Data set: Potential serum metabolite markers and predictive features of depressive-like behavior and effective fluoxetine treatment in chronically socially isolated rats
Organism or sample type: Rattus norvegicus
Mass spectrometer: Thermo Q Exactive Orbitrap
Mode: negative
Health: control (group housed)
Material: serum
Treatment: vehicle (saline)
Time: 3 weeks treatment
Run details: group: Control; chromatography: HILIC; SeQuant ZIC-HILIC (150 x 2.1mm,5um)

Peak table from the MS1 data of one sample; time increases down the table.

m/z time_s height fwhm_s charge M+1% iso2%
89.0409 538 3.1e4 33 - - -
138.0320 538 2.9e4 27 - - -
89.0074 538 2.8e4 13 - - -
233.1549 538 2.8e4 46 - - -
166.0152 538 2.8e4 33 - - -
128.0730 538 2.7e4 23 - - -
378.2414 541 4.8e5 13 1 23 -
300.0392 541 2.8e5 13 - - -
748.4262 541 2.2e5 13 - - -
303.2328 541 6.9e4 20 - - -
187.0983 541 3.1e4 36 - - -
138.0208 541 2.9e4 33 - - -
173.0826 541 2.2e4 49 - - -
89.0293 544 1.5e5 27 - - -
205.0359 544 5.9e4 23 - - -
144.0677 544 4.8e4 86 - - -
356.1202 544 2.8e4 33 - - -
146.0469 544 2.8e4 39 - - -
62.9294 548 5.7e5 10 - - -
63.2648 548 5.0e5 13 - - -
612.3881 548 4.5e5 13 - - -
506.3252 548 4.5e5 13 1 29 -
266.0881 548 2.3e5 10 - - -
62.9285 548 1.2e5 13 - - -
608.3572 551 4.2e5 13 - - -
227.0777 551 3.5e5 10 - - -
552.3309 551 3.3e5 13 - - -
562.3156 551 2.8e5 13 1 36 -
256.0594 551 2.6e5 10 - - -
494.3253 551 1.4e5 20 - - -
154.0586 554 3.7e5 13 - - -
255.2330 554 3.1e5 20 - - -
720.3942 554 3.0e5 13 1 43 -
328.1070 554 2.5e5 10 - - -
135.0860 554 2.3e5 13 - - -
478.2937 558 3.9e5 13 - - -
466.2941 558 3.6e5 17 - - -
231.9319 558 2.5e5 23 - - -
544.3170 558 2.4e5 13 - - -
734.3656 558 1.2e5 13 - - -
546.3140 558 9.4e4 13 - - -
552.2859 558 5.1e4 13 - - -
62.0390 558 3.8e4 13 - - -
378.2415 561 5.0e5 23 - - -
127.8715 561 4.7e5 19 - - -
452.2780 561 4.7e5 13 - - -
594.2963 561 4.6e5 13 - - -
213.8898 561 3.1e5 13 - - -
173.0099 561 3.0e5 13 - - -
604.3253 561 2.7e5 13 - - -
544.3359 561 1.9e5 13 - - -
215.8863 561 1.9e5 13 - - -
136.8642 561 1.8e5 42 - - -
235.0396 561 1.5e5 13 - - -
175.0368 561 1.5e5 16 - - -
144.0313 561 1.4e5 23 - - -
132.0314 561 1.1e5 16 - - -
187.1097 561 1.0e5 10 - - -
221.9028 561 9.3e4 13 - - -
376.2258 561 7.9e4 16 - - -
151.0410 561 4.0e4 56 - - -
339.8974 564 4.7e5 29 - - -
341.8943 564 3.7e5 29 - - -
303.9208 564 3.6e5 29 - - -
134.8663 564 3.1e5 29 - - -
355.0671 564 1.9e5 13 - - -
86.0001 564 1.8e5 32 - - -
380.2571 564 1.6e5 29 - - -
89.0358 564 3.6e4 33 - - -
70.9461 567 5.6e5 16 - - -
162.8326 567 1.3e5 26 - - -
245.0436 571 3.9e5 36 - - -
207.8375 571 3.7e5 32 - - -
285.0613 571 2.0e5 16 - - -
315.0929 571 1.7e5 29 - - -
326.1243 571 9.1e4 16 - - -
215.0505 574 5.0e5 22 - - -
152.9875 574 2.7e5 13 - - -
719.1076 574 1.3e5 13 - - -
85.0299 577 4.4e5 16 - - -
217.0160 577 4.0e5 26 - - -
717.1104 577 3.3e5 16 - - -
216.9447 577 2.8e5 13 - - -
305.9178 577 2.6e5 26 - - -
328.1170 577 1.9e5 26 - - -
343.8916 577 1.5e5 26 - - -
325.0336 577 1.4e5 22 - - -
96.9230 577 7.8e4 35 - - -
130.0885 580 5.6e5 29 - - -
94.9259 580 5.1e5 42 - - -
289.0691 580 5.0e5 13 - - -
165.0413 580 4.9e5 13 - - -
323.0365 580 3.7e5 22 - - -
715.1130 580 3.5e5 13 - - -
292.1402 580 3.4e5 32 - - -
376.0393 580 3.3e5 22 - - -
374.0423 580 3.1e5 19 - - -
321.0385 580 3.0e5 22 - - -
246.9914 580 3.0e5 10 - - -
535.0486 580 2.7e5 22 - - -
537.0455 580 2.0e5 19 - - -
270.0328 580 1.5e5 13 - - -
539.0423 580 1.5e5 26 - - -
91.9746 580 1.4e5 26 - - -
125.0256 580 1.3e5 22 - - -
609.1047 580 1.3e5 13 - - -
95.0147 580 9.6e4 26 - - -
214.9971 583 2.6e5 26 - - -
484.0418 583 1.9e5 22 - - -
215.0725 583 1.4e5 22 - - -
590.0494 583 1.1e5 19 - - -
72.9932 583 8.7e4 49 - - -
219.8457 587 4.8e5 10 - - -
205.8402 587 4.0e5 36 - - -
203.7996 587 3.8e5 36 - - -
221.8426 587 3.1e5 10 - - -
159.8461 587 2.5e5 19 - - -
245.1141 590 2.4e5 16 - - -
276.4794 590 7.1e4 13 - - -
157.0097 590 4.6e4 16 - - -
528.5152 590 3.8e4 13 - - -
82.9723 593 5.3e5 19 - - -
491.4880 593 2.0e5 16 - - -
438.4846 593 1.2e5 16 - - -
417.5176 593 1.0e5 19 - - -
837.0061 593 1.0e5 13 3 100 -
593.5003 593 8.0e4 13 - - -
275.4805 593 6.6e4 13 - - -
327.4858 596 4.3e5 16 - - -
409.9860 596 3.7e5 16 - - -
489.4909 596 3.4e5 16 - - -
622.9970 596 2.7e5 16 - - -
498.3246 596 2.7e5 13 - - -
490.4891 596 2.6e5 16 - - -
694.0000 596 2.5e5 13 - - -
695.3335 596 2.4e5 13 - - -
382.4851 596 2.3e5 16 - - -
408.9874 596 2.3e5 16 - - -
621.9992 596 2.1e5 19 - - -
410.9848 596 2.0e5 13 - - -
497.6587 596 1.9e5 13 - - -
597.4942 596 1.9e5 16 - - -
353.9870 596 1.9e5 16 - - -
499.6558 596 1.9e5 16 - - -
696.6637 596 1.8e5 13 - - -
693.3350 596 1.7e5 16 - - -
498.9904 596 1.5e5 13 - - -
544.4897 596 1.4e5 13 - - -
569.9937 596 1.3e5 13 - - -
487.4935 596 1.2e5 13 - - -
542.4937 596 1.2e5 13 - - -
129.0683 596 1.1e5 13 - - -
352.9888 596 1.0e5 19 - - -
621.0008 596 9.5e4 13 - - -
731.9987 596 8.5e4 13 - - -
300.9832 596 7.1e4 13 - - -
74.9404 600 5.8e5 23 - - -
106.9240 600 5.7e5 23 - - -
460.9921 600 5.3e5 23 1 49 -
525.0340 600 5.2e5 16 1 18 -
91.9674 600 3.7e5 19 - - -
357.9814 600 3.5e5 16 - - -
623.9971 600 2.8e5 16 - - -
595.4974 600 2.4e5 13 - - -
598.4930 600 2.2e5 13 - - -
84.9515 600 1.9e5 13 - - -
435.4891 600 1.8e5 16 - - -
695.9978 600 1.7e5 13 - - -
384.4830 600 1.6e5 13 - - -
293.0099 600 1.6e5 16 - - -
516.9902 600 1.5e5 16 - - -
302.9807 600 1.4e5 16 - - -
492.4858 600 1.4e5 16 - - -
98.9500 600 1.3e5 22 - - -
176.9533 600 1.0e5 16 - - -
568.9959 600 1.0e5 13 - - -
697.3291 600 9.4e4 13 - - -
307.9738 600 8.2e4 13 - - -
786.0005 600 6.6e4 16 - - -
170.8342 603 5.7e5 16 - - -
213.0175 603 3.4e5 16 - - -
127.9447 603 3.4e5 23 - - -
125.0024 603 3.2e5 22 - - -
125.8743 603 2.9e5 16 - - -
100.9346 603 2.8e5 19 - - -
190.0947 603 2.7e5 13 - - -
127.8715 603 2.0e5 22 - - -
158.0833 603 1.2e5 46 - - -
178.0518 603 1.1e5 32 - - -
151.0412 603 1.0e5 16 - - -
170.8717 603 9.9e4 22 - - -
128.9343 606 4.4e5 29 - - -
217.0161 606 3.3e5 19 - - -
293.1142 606 2.7e5 13 - - -
216.9453 606 2.0e5 10 - - -
155.0127 606 1.9e5 35 - - -
173.9982 606 1.1e5 16 - - -
130.9312 606 9.6e4 19 - - -
187.0981 606 6.8e4 29 - - -
191.0571 606 5.4e4 26 - - -
339.8977 609 5.8e5 16 - - -
341.8944 609 5.2e5 22 - - -
303.9211 609 2.6e5 16 - - -
115.0414 609 2.3e5 65 - - -
349.0022 609 2.1e5 16 - - -
122.0261 609 1.8e5 19 - - -
129.0206 609 1.7e5 85 - - -
126.8823 609 1.5e5 26 - - -
215.0086 609 1.5e5 23 - - -
145.0517 609 1.4e5 26 - - -
367.1051 609 1.3e5 16 - - -
223.0464 612 4.2e5 59 - - -
99.0097 612 3.2e5 26 - - -
239.0773 612 2.5e5 10 - - -
73.0296 612 2.3e5 16 - - -
131.0725 612 1.8e5 166 - - -
277.0508 615 5.8e5 13 - - -
242.0522 615 5.5e5 16 - - -
129.0570 615 5.5e5 23 - - -
342.0829 615 4.9e5 13 - - -
117.0207 615 4.5e5 26 - - -
115.0050 615 2.2e5 19 - - -
187.9426 615 2.1e5 16 - - -
144.0313 615 2.1e5 26 - - -
102.9579 615 1.7e5 16 - - -
117.0570 615 1.6e5 735 - - -
163.0259 615 1.2e5 26 - - -
154.8512 615 1.1e5 16 - - -
156.8482 615 9.4e4 16 - - -
66.0097 615 8.5e4 26 - - -
144.0677 615 7.8e4 81 - - -
131.0473 615 7.0e4 16 - - -
104.9550 615 6.5e4 13 - - -
92.0076 615 5.8e4 56 - - -
108.9033 619 5.8e5 13 - - -
149.9955 619 5.8e5 59 - - -
315.0932 619 3.7e5 16 - - -
110.9003 619 3.6e5 13 - - -
212.0241 619 2.9e5 13 - - -
174.9084 619 2.5e5 13 - - -
155.8752 619 2.1e5 13 - - -
86.0002 619 1.9e5 26 - - -
116.9085 619 1.6e5 29 - - -
136.8643 619 1.3e5 29 - - -
157.8731 619 1.2e5 13 - - -
540.3302 619 1.0e5 16 - - -
176.9059 619 9.6e4 13 - - -
156.0676 619 7.9e4 13 - - -
140.9873 619 6.9e4 13 - - -
159.0308 619 6.8e4 43 - - -
116.0367 619 5.5e4 52 - - -
111.0214 619 4.6e4 10 - - -
114.0209 619 3.4e4 17 - - -
568.3616 619 3.1e4 13 - - -
162.9579 622 8.0e4 13 - - -
83.0255 622 6.3e4 16 - - -
146.9397 622 5.1e4 16 - - -
118.0524 622 4.3e4 13 - - -
113.0006 622 3.0e4 13 - - -
183.0054 622 2.2e4 13 - - -
309.0228 625 1.6e5 27 - - -
130.0522 625 1.3e5 32 - - -
116.0730 625 9.0e4 59 - - -
188.0935 625 2.5e4 13 - - -
129.0570 629 4.0e5 33 - - -
235.9263 629 3.0e5 20 - - -
132.0678 629 2.3e5 13 - - -
392.9844 629 7.2e4 20 - - -
192.9294 629 4.9e4 13 - - -
288.8507 632 1.6e5 20 - - -
280.9082 632 1.2e5 23 - - -
202.8929 632 1.0e5 23 - - -
89.0021 632 1.0e5 33 - - -
60.9755 632 7.8e4 14 - - -
278.1244 632 5.6e4 27 - - -
386.9138 632 5.6e4 23 - - -
145.9508 632 5.0e4 27 - - -
362.0861 632 3.4e4 20 - - -
89.0424 632 3.2e4 49 - - -
120.9290 635 3.6e5 27 - - -
286.8534 635 3.3e5 20 - - -
370.8147 635 3.0e5 20 - - -
340.9083 635 2.7e5 17 - - -
538.7374 635 2.7e5 17 - - -
454.7762 635 2.6e5 20 - - -
540.7351 635 2.4e5 17 - - -
128.9536 635 2.3e5 14 - - -
622.6992 635 2.0e5 17 - - -
624.6973 635 1.9e5 17 - - -
372.8121 635 1.9e5 20 - - -
456.7739 635 1.8e5 17 - - -
592.7926 635 1.8e5 17 - - -
129.0000 635 1.8e5 17 - - -
128.9691 635 1.5e5 20 - - -
532.7922 635 1.3e5 20 - - -
708.6589 635 1.1e5 17 - - -
128.9523 635 1.1e5 14 - - -
722.6867 635 9.5e4 17 - - -
142.9764 635 9.4e4 17 - - -
128.9500 635 9.2e4 14 - - -
790.6233 635 8.7e4 14 - - -
170.9712 635 8.0e4 20 - - -
426.8682 635 7.1e4 17 - - -
676.7549 635 6.7e4 17 - - -
542.7332 635 5.7e4 14 - - -
132.9631 635 5.4e4 17 - - -
554.8371 635 5.3e4 14 - - -
470.8749 635 5.3e4 20 - - -
204.8898 635 4.3e4 20 - - -
458.7720 635 3.9e4 17 - - -
178.8813 635 3.5e4 33 - - -
187.0021 635 3.3e4 20 - - -
374.8105 635 2.7e4 17 - - -
122.0010 635 2.4e4 46 - - -
76.0123 635 2.3e4 46 - - -
636.7248 639 5.7e5 13 - - -
468.8006 639 5.6e5 13 - - -
720.6869 639 5.5e5 13 - - -
759.6698 639 5.4e5 13 1 66 -
758.6703 639 5.3e5 13 - - -
804.6484 639 4.2e5 13 - - -
384.8390 639 4.1e5 17 - - -
884.6128 639 4.1e5 13 - - -
886.6113 639 3.6e5 13 - - -
424.8699 639 2.5e5 17 - - -
300.8779 639 2.3e5 17 - - -
508.8310 639 2.1e5 17 - - -
844.6318 639 1.8e5 13 - - -
256.9473 639 1.5e5 17 - - -
706.6603 639 1.4e5 17 - - -
562.7822 639 1.3e5 13 - - -
218.9916 639 1.2e5 27 - - -
448.8310 639 1.1e5 20 - - -
717.1913 639 1.0e5 13 - - -
792.6209 639 7.7e4 17 - - -
510.8291 639 6.9e4 13 - - -
594.7918 639 6.8e4 13 - - -
554.7623 639 5.8e4 13 - - -
196.9476 639 5.7e4 30 - - -
74.2221 639 5.7e4 14 - - -
224.0781 639 5.3e4 46 - - -
84.9696 639 5.2e4 17 - - -
678.7528 639 5.2e4 14 - - -
142.0520 639 4.4e4 46 - - -
290.8486 639 4.1e4 17 - - -
70.3043 639 3.8e4 14 - - -
122.9272 639 3.3e4 30 - - -
450.8292 639 3.2e4 20 - - -
139.0046 639 3.0e4 23 - - -
89.0117 639 2.8e4 27 - - -
364.8694 642 1.4e5 23 - - -
616.7543 642 1.0e5 20 - - -
125.0370 642 5.7e4 16 - - -
534.7909 642 4.7e4 17 - - -
366.8673 642 2.8e4 20 - - -
315.8935 642 2.6e4 20 - - -
81.0462 645 6.9e4 13 - - -
143.0360 649 3.1e5 26 - - -
277.0861 652 5.7e5 10 - - -
116.9299 652 2.5e5 36 - - -
159.0784 652 1.9e5 10 - - -
99.9267 652 1.6e5 19 - - -
332.1464 652 1.3e5 10 - - -
173.9634 652 1.2e5 16 - - -
244.9679 652 7.9e4 16 1 13 -
95.9770 652 7.7e4 13 - - -
155.9530 652 7.1e4 13 - - -
201.9583 652 4.5e4 13 - - -
241.9741 652 4.0e4 16 - - -
134.8960 652 3.5e4 13 - - -
117.9300 652 3.0e4 23 - - -
192.9294 652 2.7e4 19 - - -
151.0411 652 2.3e4 19 - - -
132.0396 652 2.2e4 19 - - -
146.9245 652 1.6e4 16 - - -
165.0567 652 1.4e4 16 - - -
194.9249 652 1.3e4 16 - - -
115.0526 655 1.9e5 13 - - -
754.8247 655 1.8e5 13 2 72 -
289.9734 655 1.1e5 16 - - -
315.0932 655 9.0e4 16 - - -
187.0731 655 6.8e4 13 - - -
290.0647 655 5.8e4 16 - - -
171.9479 655 5.7e4 16 - - -
89.0361 655 3.1e4 46 - - -
178.0447 655 2.9e4 26 - - -
267.0720 655 2.4e4 26 - - -
187.9426 655 2.3e4 19 - - -
98.0257 655 2.2e4 23 - - -
111.0214 655 1.9e4 19 - - -
273.1454 655 1.9e4 13 - - -
232.9320 655 1.6e4 16 - - -
173.0828 655 1.5e4 16 - - -
123.0101 655 1.5e4 16 - - -
162.0205 655 1.0e4 13 - - -
566.3465 655 8.8e3 16 - - -
92.0351 658 5.8e5 81 - - -
166.0300 658 4.5e5 13 - - -
133.0155 658 2.8e5 16 - - -
132.0678 658 2.6e5 13 - - -
